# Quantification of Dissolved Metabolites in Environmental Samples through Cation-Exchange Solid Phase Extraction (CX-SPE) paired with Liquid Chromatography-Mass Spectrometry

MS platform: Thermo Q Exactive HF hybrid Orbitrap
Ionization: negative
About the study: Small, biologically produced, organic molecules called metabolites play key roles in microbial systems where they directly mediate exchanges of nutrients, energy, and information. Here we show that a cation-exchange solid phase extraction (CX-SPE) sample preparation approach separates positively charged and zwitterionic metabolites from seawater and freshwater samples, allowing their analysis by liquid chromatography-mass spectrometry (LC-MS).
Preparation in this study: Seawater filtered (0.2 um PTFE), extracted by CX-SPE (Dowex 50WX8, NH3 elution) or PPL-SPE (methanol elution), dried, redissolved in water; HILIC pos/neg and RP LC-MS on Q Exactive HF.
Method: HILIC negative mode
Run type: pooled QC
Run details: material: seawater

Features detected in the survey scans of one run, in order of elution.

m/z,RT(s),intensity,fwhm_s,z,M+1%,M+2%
164.071,136,7.2e4,6,-,-,-
235.025,136,6.9e4,5,-,-,-
125.060,136,6.5e4,7,-,-,-
243.088,136,6.5e4,15,-,-,-
197.082,136,6.1e4,15,-,-,-
231.088,136,6.1e4,7,-,-,-
211.097,136,6.1e4,15,-,-,-
141.055,136,5.9e4,9,-,-,-
225.077,136,5.9e4,42,-,-,-
136.040,136,5.8e4,9,-,-,-
113.023,136,5.8e4,28,-,-,-
153.055,136,5.2e4,7,-,-,-
147.056,136,5.0e4,13,-,-,-
251.105,136,4.9e4,10,-,-,-
237.077,136,4.8e4,5,-,-,-
233.103,136,4.7e4,5,-,-,-
181.062,136,4.4e4,6,-,-,-
150.001,136,4.3e4,9,-,-,-
222.078,136,4.3e4,6,-,-,-
240.089,136,4.1e4,15,-,-,-
126.055,136,4.1e4,19,-,-,-
229.072,136,4.0e4,25,-,-,-
138.055,136,3.7e4,8,-,-,-
179.057,137,1.2e5,5,-,-,-
185.045,137,1.1e5,13,-,-,-
170.082,137,1.1e5,6,-,-,-
162.893,137,8.8e4,26,-,-,-
156.894,137,6.1e4,35,-,-,-
329.093,137,6.1e4,4,-,-,-
223.073,137,5.7e4,7,-,-,-
96.969,137,5.5e4,52,-,-,-
255.100,137,5.0e4,21,-,-,-
436.166,137,4.4e4,18,-,-,-
181.025,137,4.0e4,10,-,-,-
136.948,137,3.7e4,39,-,-,-
83.013,137,3.5e4,10,-,-,-
117.055,138,2.4e5,7,-,-,-
168.058,138,1.7e5,309,-,-,-
88.987,138,1.7e5,23,-,-,-
160.892,138,6.4e4,19,-,-,-
164.895,138,4.5e4,12,-,-,-
88.003,138,4.2e4,36,-,-,-
504.192,138,3.4e4,11,-,-,-
186.113,139,2.4e5,7,-,-,-
173.046,139,1.6e5,17,-,-,-
161.046,139,1.2e5,11,-,-,-
140.071,139,1.1e5,52,-,-,-
99.925,139,6.6e4,21,-,-,-
200.057,139,4.7e4,14,-,-,-
227.190,139,4.6e4,5,-,-,-
226.073,139,4.3e4,9,-,-,-
158.054,139,3.4e4,13,-,-,-
137.046,140,7.1e4,8,-,-,-
139.051,140,6.5e4,9,-,-,-
178.054,140,6.1e4,31,-,-,-
187.073,140,4.7e4,17,-,-,-
172.070,140,4.3e4,7,-,-,-
164.057,140,4.2e4,7,-,-,-
132.029,140,4.0e4,13,-,-,-
310.130,140,3.7e4,28,-,-,-
420.171,140,7.6e4,18,-,-,-
312.012,140,6.2e4,174,-,-,-
140.046,140,6.0e4,10,-,-,-
178.062,140,5.1e4,10,-,-,-
419.187,140,4.6e4,9,-,-,-
180.077,140,4.4e4,7,-,-,-
94.962,140,4.0e4,74,-,-,-
134.046,142,2.2e5,24,-,-,-
123.067,142,1.7e5,7,-,-,-
61.017,142,1.6e5,6,-,-,-
96.008,142,1.3e5,33,-,-,-
343.995,142,9.6e4,20,-,-,-
84.027,142,8.0e4,10,-,-,-
164.046,142,7.0e4,16,-,-,-
159.893,142,5.4e4,26,-,-,-
199.073,142,5.2e4,22,-,-,-
227.129,142,4.9e4,8,-,-,-
146.046,142,4.8e4,6,-,-,-
215.105,142,4.7e4,9,-,-,-
208.043,142,4.6e4,25,-,-,-
169.033,142,4.6e4,17,-,-,-
178.073,142,4.6e4,7,-,-,-
158.035,142,4.4e4,6,-,-,-
93.045,142,4.2e4,19,-,-,-
242.105,142,4.1e4,19,-,-,-
164.065,142,4.0e4,7,-,-,-
173.035,142,3.9e4,22,-,-,-
205.073,142,3.8e4,8,-,-,-
179.093,142,3.7e4,9,-,-,-
213.015,142,3.6e4,18,-,-,-
184.109,142,8.2e4,83,-,-,-
151.006,143,7.1e4,15,-,-,-
135.894,143,5.2e4,12,-,-,-
227.187,143,4.6e4,9,-,-,-
283.629,143,4.4e4,50,-,-,-
111.008,144,4.0e4,35,-,-,-
166.093,144,4.0e4,59,-,-,-
238.072,145,1.3e5,9,-,-,-
133.991,145,5.1e4,15,-,-,-
632.257,145,3.9e4,42,-,-,-
